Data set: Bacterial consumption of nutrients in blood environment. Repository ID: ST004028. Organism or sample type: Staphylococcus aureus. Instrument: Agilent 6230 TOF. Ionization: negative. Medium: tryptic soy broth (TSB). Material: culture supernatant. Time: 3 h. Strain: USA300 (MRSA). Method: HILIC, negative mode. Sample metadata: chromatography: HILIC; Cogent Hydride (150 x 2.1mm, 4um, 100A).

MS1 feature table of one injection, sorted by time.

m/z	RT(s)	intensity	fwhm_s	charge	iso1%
587.265	159	4.5e4	13	1	30
564.200	159	2.9e4	9	1	32
388.064	159	2.8e4	16	1	21
491.227	159	2.5e4	10	1	31
370.064	159	2.5e4	14	-	-
365.047	159	2.4e4	16	-	-
505.245	159	2.3e4	11	-	-
478.063	159	2.2e4	11	-	-
455.110	159	2.1e4	28	-	-
266.968	159	1.8e4	19	-	-
364.943	159	1.6e4	25	-	-
499.126	159	1.5e4	8	-	-
278.980	159	1.4e4	10	-	-
594.213	159	1.2e4	13	-	-
477.209	159	1.1e4	6	1	42
394.955	159	1.1e4	23	-	-
712.185	159	1.1e4	12	-	-
486.044	159	1.1e4	16	-	-
941.314	159	1.0e4	17	1	56
580.196	159	1.0e4	8	-	-
519.258	159	1.0e4	11	-	-
582.181	159	9.9e3	14	-	-
793.405	159	9.4e3	9	-	-
734.216	159	9.3e3	23	-	-
479.109	159	9.3e3	11	-	-
722.326	159	9.2e3	12	-	-
570.176	159	9.1e3	15	-	-
541.152	159	8.6e3	20	-	-
689.287	159	8.6e3	11	-	-
690.380	159	8.5e3	10	-	-
486.133	159	8.3e3	12	-	-
810.248	159	8.1e3	15	-	-
443.111	159	8.0e3	17	-	-
381.101	159	8.0e3	4	-	-
606.178	159	7.9e3	10	-	-
569.227	159	7.8e3	9	-	-
713.242	159	7.7e3	10	-	-
556.144	159	7.5e3	23	-	-
551.177	159	7.4e3	17	-	-
772.757	159	6.9e3	29	-	-
751.198	159	6.7e3	20	-	-
669.220	159	6.7e3	16	-	-
808.354	159	6.6e3	8	-	-
304.027	159	6.4e3	6	-	-
598.161	159	6.4e3	26	-	-
1071.417	159	6.2e3	18	-	-
550.024	160	3.7e4	11	1	15
296.980	160	3.3e4	12	-	-
424.115	160	2.9e4	20	-	-
199.001	160	1.5e4	14	-	-
351.071	160	1.4e4	13	-	-
498.056	160	1.4e4	14	-	-
581.096	160	1.3e4	15	-	-
362.028	160	1.3e4	35	-	-
410.160	160	1.3e4	12	-	-
820.306	160	1.0e4	11	1	42
308.096	160	9.6e3	9	-	-
226.862	160	9.0e3	12	-	-
435.031	160	8.8e3	15	-	-
662.186	160	8.7e3	10	-	-
282.963	160	8.2e3	13	-	-
347.031	160	8.0e3	12	-	-
515.118	160	7.3e3	11	-	-
487.138	160	7.3e3	8	-	-
624.216	160	7.1e3	26	-	-
489.125	160	7.1e3	15	-	-
437.057	160	6.8e3	18	-	-
581.195	160	6.6e3	15	-	-
269.086	160	6.6e3	11	-	-
538.176	160	6.4e3	14	-	-
449.190	160	6.2e3	10	-	-
550.188	160	6.2e3	16	-	-
423.159	161	3.5e4	10	-	-
395.059	161	2.9e4	24	-	-
568.200	161	2.2e4	15	-	-
325.182	161	1.6e4	28	-	-
337.053	161	1.6e4	17	-	-
311.166	161	1.6e4	44	-	-
401.085	161	1.2e4	9	-	-
522.096	161	1.2e4	14	-	-
509.150	161	8.8e3	14	-	-
291.046	161	8.3e3	13	-	-
339.197	161	8.1e3	48	-	-
1007.879	161	7.7e3	16	-	-
601.248	161	7.2e3	16	-	-
1037.998	161	6.9e3	20	-	-
496.142	161	6.4e3	10	-	-
224.865	162	3.5e4	14	-	-
409.143	162	3.4e4	10	-	-
477.148	162	2.6e4	18	-	-
789.941	162	2.1e4	15	-	-
437.172	162	1.7e4	9	-	-
523.090	162	1.6e4	11	-	-
540.165	162	1.5e4	11	-	-
887.919	162	1.3e4	15	-	-
529.128	162	1.0e4	16	-	-
701.048	162	9.5e3	19	-	-
168.987	162	9.4e3	14	-	-
367.101	162	9.2e3	26	-	-
124.995	162	9.1e3	5	-	-
275.049	162	8.4e3	12	-	-
334.990	162	7.0e3	14	-	-
429.103	162	7.0e3	9	-	-
603.077	162	7.0e3	12	-	-
184.984	162	6.8e3	26	-	-
297.146	162	6.4e3	48	-	-
471.105	162	6.3e3	9	-	-
210.913	163	5.0e4	13	-	-
229.046	163	4.4e4	10	-	-
669.982	163	4.4e4	15	1	15
114.932	163	3.6e4	35	-	-
612.158	163	2.2e4	19	1	32
268.988	163	1.6e4	13	-	-
461.153	163	1.4e4	12	-	-
592.178	163	1.3e4	6	-	-
504.156	163	1.1e4	16	-	-
239.072	163	1.0e4	9	-	-
171.010	163	9.7e3	30	-	-
335.961	163	7.7e3	9	-	-
610.148	163	7.6e3	13	-	-
552.184	163	7.4e3	10	-	-
178.882	163	6.7e3	19	-	-
212.910	163	6.2e3	12	-	-
373.073	163	6.2e3	8	-	-
1055.890	164	3.0e4	42	-	-
1056.963	164	2.7e4	41	-	-
1158.987	164	2.1e4	52	1	35
233.946	164	1.8e4	13	-	-
231.044	164	1.6e4	10	-	-
113.934	164	9.3e3	32	-	-
294.870	164	8.7e3	7	-	-
572.005	165	4.6e4	16	1	17
115.919	165	4.4e4	81	-	-
133.922	165	2.4e4	79	-	-
911.184	165	2.0e4	14	1	40
625.223	165	1.7e4	17	1	33
691.964	165	1.6e4	17	-	-
187.001	165	1.0e4	21	-	-
301.057	165	9.4e3	27	-	-
1129.120	165	8.2e3	14	-	-
427.111	165	6.8e3	8	-	-
791.228	165	6.7e3	15	-	-
1009.159	165	6.3e3	11	-	-
174.946	165	6.1e3	21	-	-
159.964	166	3.4e4	25	-	-
142.927	166	3.0e4	84	-	-
909.901	166	9.3e3	17	-	-
1065.925	167	5.2e4	71	-	-
154.969	167	1.3e4	14	-	-
1057.902	167	1.3e4	40	-	-
1053.873	167	1.2e4	25	-	-
130.927	167	1.2e4	58	-	-
204.972	167	6.1e3	17	-	-
813.211	168	2.3e4	13	1	36
474.030	168	1.9e4	18	-	-
1031.143	168	1.0e4	14	1	44
271.989	169	3.4e4	32	-	-
535.120	169	2.8e4	12	-	-
393.075	169	1.9e4	8	-	-
495.090	169	1.7e4	15	-	-
554.180	169	1.6e4	32	-	-
124.998	169	1.3e4	40	-	-
554.242	169	7.9e3	11	-	-
933.167	169	7.9e3	14	-	-
138.858	169	7.8e3	31	-	-
370.043	170	4.9e4	13	-	-
491.164	170	3.2e4	8	-	-
231.930	170	2.4e4	48	-	-
568.261	170	1.4e4	15	-	-
437.151	170	1.3e4	6	-	-
376.053	170	1.3e4	19	-	-
514.187	170	1.2e4	15	-	-
715.233	170	1.2e4	16	1	46
593.987	170	1.2e4	17	-	-
582.281	170	1.2e4	15	-	-
537.147	170	1.0e4	10	-	-
401.078	170	9.4e3	8	-	-
240.993	170	8.9e3	24	-	-
182.029	170	8.2e3	10	-	-
811.923	170	7.7e3	15	-	-
252.909	170	7.4e3	6	-	-
401.133	170	7.0e3	6	-	-
79.957	170	6.7e3	39	-	-
421.108	170	6.6e3	10	-	-
536.130	170	6.2e3	11	-	-
513.194	171	2.7e4	13	-	-
137.967	171	2.3e4	49	-	-
393.183	171	2.0e4	6	-	-
421.180	171	1.9e4	10	1	32
338.074	171	1.6e4	12	-	-
319.088	171	1.5e4	10	-	-
166.966	171	1.4e4	24	-	-
441.097	171	1.3e4	14	-	-
362.111	171	1.3e4	12	-	-
567.182	171	1.1e4	36	-	-
356.018	171	1.1e4	9	-	-
527.240	171	9.9e3	7	-	-
314.053	171	9.3e3	36	-	-
565.200	171	8.9e3	18	-	-
520.165	171	8.2e3	16	-	-
180.978	171	8.2e3	44	-	-
128.034	171	8.1e3	43	-	-
440.090	171	7.9e3	7	-	-
548.169	171	6.6e3	5	-	-
636.232	171	6.6e3	16	-	-
242.056	172	2.0e4	4	-	-
308.094	172	2.0e4	28	-	-
409.132	172	1.6e4	6	-	-
407.161	172	1.4e4	9	-	-
439.086	172	1.3e4	13	-	-
524.167	172	1.2e4	15	-	-
492.176	172	1.2e4	9	-	-
326.135	172	1.2e4	10	-	-
471.111	172	1.1e4	26	-	-
462.173	172	1.0e4	19	-	-
297.077	172	9.2e3	12	-	-
617.248	172	9.2e3	17	-	-
475.144	172	8.9e3	4	-	-
496.012	172	7.8e3	14	-	-
445.099	172	6.3e3	16	-	-
302.097	172	6.1e3	22	-	-
373.065	172	6.1e3	12	-	-
385.135	173	4.2e4	16	-	-
576.804	173	1.0e4	33	-	-
515.139	173	9.9e3	8	-	-
377.097	173	7.3e3	6	-	-
554.822	174	1.8e4	39	-	-
493.114	174	1.5e4	20	-	-
494.179	174	7.5e3	6	-	-
609.238	174	7.1e3	29	-	-
487.168	175	2.6e4	9	1	36
709.242	175	2.0e4	15	1	35
140.931	175	1.8e4	87	-	-
312.060	175	1.4e4	10	-	-
674.780	175	1.0e4	31	-	-
464.163	175	6.4e3	7	-	-
423.133	176	1.8e4	18	-	-
234.034	176	1.7e4	12	-	-
885.169	176	1.4e4	15	1	37
486.143	176	7.6e3	7	-	-
448.079	176	7.4e3	9	-	-
1005.128	176	7.3e3	14	-	-
611.265	177	4.0e4	15	1	36
246.064	177	2.9e4	12	-	-
295.015	177	2.4e4	14	-	-
507.126	177	2.0e4	15	-	-
456.845	177	1.1e4	44	-	-
410.143	177	1.0e4	10	-	-
644.285	177	9.9e3	15	-	-
907.149	177	9.1e3	15	-	-
252.057	177	7.5e3	8	-	-
416.125	177	6.4e3	5	-	-
479.113	177	6.3e3	9	-	-
279.049	178	3.9e4	11	-	-
765.211	178	2.5e4	16	1	36
602.212	178	2.4e4	32	-	-
787.193	178	2.2e4	15	1	31
477.128	178	2.1e4	5	-	-
393.131	178	1.8e4	7	-	-
504.210	178	1.7e4	4	-	-
426.158	178	1.6e4	7	-	-
447.138	178	1.3e4	14	-	-
603.233	178	8.5e3	8	-	-
573.241	178	7.4e3	22	-	-
453.131	178	6.8e3	14	-	-
220.050	178	6.4e3	14	-	-
244.066	179	1.7e4	15	-	-
295.061	179	1.5e4	18	-	-
809.173	179	9.3e3	17	-	-
297.081	179	8.3e3	16	-	-
154.967	180	1.2e4	37	-	-
540.154	180	1.2e4	23	-	-
387.139	180	1.1e4	6	-	-
415.135	180	8.0e3	8	-	-
408.080	180	7.1e3	8	-	-
463.112	180	7.0e3	6	-	-
240.989	180	6.9e3	26	-	-
298.044	181	2.7e4	12	-	-
411.101	181	2.4e4	13	-	-
689.217	181	1.5e4	14	1	41
526.129	181	1.4e4	10	-	-
371.116	181	1.2e4	20	-	-
200.066	181	1.0e4	11	-	-
512.232	181	7.7e3	14	-	-
914.304	181	7.3e3	9	-	-
356.011	181	7.1e3	6	-	-
513.208	181	6.8e3	5	-	-
627.227	181	6.5e3	8	-	-
539.993	182	2.1e4	15	-	-
659.952	182	2.0e4	17	-	-
561.975	182	1.9e4	19	-	-
564.204	182	1.4e4	13	-	-
545.117	182	1.2e4	11	-	-
457.103	182	9.6e3	6	-	-
399.146	182	9.1e3	10	-	-
461.156	182	8.8e3	14	-	-
424.126	182	8.6e3	6	-	-
181.021	182	8.2e3	26	-	-
526.243	182	8.0e3	17	-	-
1021.597	182	7.9e3	14	-	-
418.003	182	7.6e3	10	-	-
605.209	182	7.2e3	11	-	-
236.045	183	2.5e4	12	-	-
580.199	183	1.2e4	17	-	-
779.912	183	9.0e3	16	-	-
591.234	183	6.6e3	10	-	-
1067.929	183	6.4e3	63	-	-
409.139	184	2.3e4	11	-	-
496.240	184	1.3e4	10	-	-
681.934	184	1.2e4	20	-	-
472.175	184	8.7e3	11	-	-
520.183	184	6.8e3	6	-	-
315.104	184	6.7e3	8	-	-
627.216	184	6.5e3	20	-	-
223.043	184	6.2e3	26	-	-
81.978	185	3.9e4	44	-	-
518.199	185	1.3e4	20	-	-
434.143	185	1.2e4	18	-	-
346.072	185	1.2e4	18	-	-
689.088	185	1.0e4	15	-	-
412.029	185	1.0e4	23	-	-
457.096	185	9.0e3	12	-	-
801.894	185	7.9e3	17	-	-
269.127	185	7.8e3	24	-	-
501.128	185	6.4e3	13	-	-
328.185	186	1.3e4	26	-	-
492.212	186	1.3e4	10	-	-
583.957	186	1.2e4	19	-	-
543.217	186	6.5e3	10	-	-
171.064	186	6.3e3	84	-	-
699.188	187	4.4e4	23	1	31
482.222	187	3.2e4	17	1	32
441.102	187	2.3e4	25	-	-
379.165	187	2.0e4	21	1	29
466.223	187	1.6e4	9	-	-
303.085	187	1.4e4	24	-	-
473.161	187	1.2e4	9	-	-
175.981	187	1.1e4	46	-	-
417.114	187	1.1e4	13	-	-
426.137	187	1.0e4	9	-	-
524.111	187	1.0e4	16	-	-
471.120	187	8.9e3	10	-	-
828.231	187	7.8e3	28	-	-
565.222	187	7.4e3	13	-	-
290.089	187	7.3e3	25	-	-
187.004	187	6.6e3	20	-	-
381.113	188	2.8e4	19	1	23
587.249	188	1.9e4	34	-	-
418.142	188	6.7e3	19	-	-
463.999	189	1.7e4	20	-	-
153.867	189	1.4e4	33	-	-
703.915	189	9.3e3	20	-	-
264.064	189	8.4e3	17	-	-
521.955	189	8.3e3	22	-	-
619.197	189	8.3e3	15	-	-
502.174	189	7.4e3	23	-	-
448.082	189	6.2e3	7	-	-
350.098	190	2.8e4	12	-	-
386.081	190	2.2e4	8	-	-
478.169	190	2.1e4	19	-	-
124.954	190	1.3e4	101	-	-
401.999	190	1.3e4	20	-	-
388.077	190	9.7e3	8	-	-
323.034	190	9.6e3	34	-	-
543.224	190	9.1e3	18	-	-
483.216	190	9.0e3	11	-	-
357.110	190	8.3e3	8	-	-
428.154	190	8.2e3	9	-	-
594.162	190	8.0e3	16	-	-
355.088	190	7.2e3	4	-	-
301.060	190	6.9e3	21	-	-
388.202	190	6.8e3	12	-	-
395.117	192	2.3e4	24	-	-
154.927	192	1.8e4	36	-	-
141.923	192	1.4e4	103	-	-
407.163	192	1.3e4	14	-	-
155.864	192	9.1e3	37	-	-
480.166	192	9.1e3	21	-	-
182.028	192	8.5e3	28	-	-
906.457	192	8.2e3	17	1	60
300.036	192	8.0e3	11	-	-
502.182	192	7.2e3	6	-	-
394.148	192	6.4e3	13	-	-
327.130	193	3.8e4	47	-	-
195.049	193	2.4e4	27	-	-
521.208	193	2.0e4	15	1	31
277.037	193	2.0e4	12	-	-
287.122	193	1.8e4	28	-	-
366.107	193	1.6e4	10	-	-
458.160	193	1.3e4	27	-	-
512.104	193	1.2e4	8	-	-
333.096	193	1.1e4	16	-	-
178.025	193	8.4e3	11	-	-
394.845	193	8.3e3	30	-	-
850.343	193	8.2e3	15	-	-
312.187	193	8.0e3	24	-	-
352.100	193	7.8e3	7	-	-
588.249	193	7.8e3	18	-	-
138.888	193	7.6e3	41	-	-
269.117	193	7.5e3	8	-	-
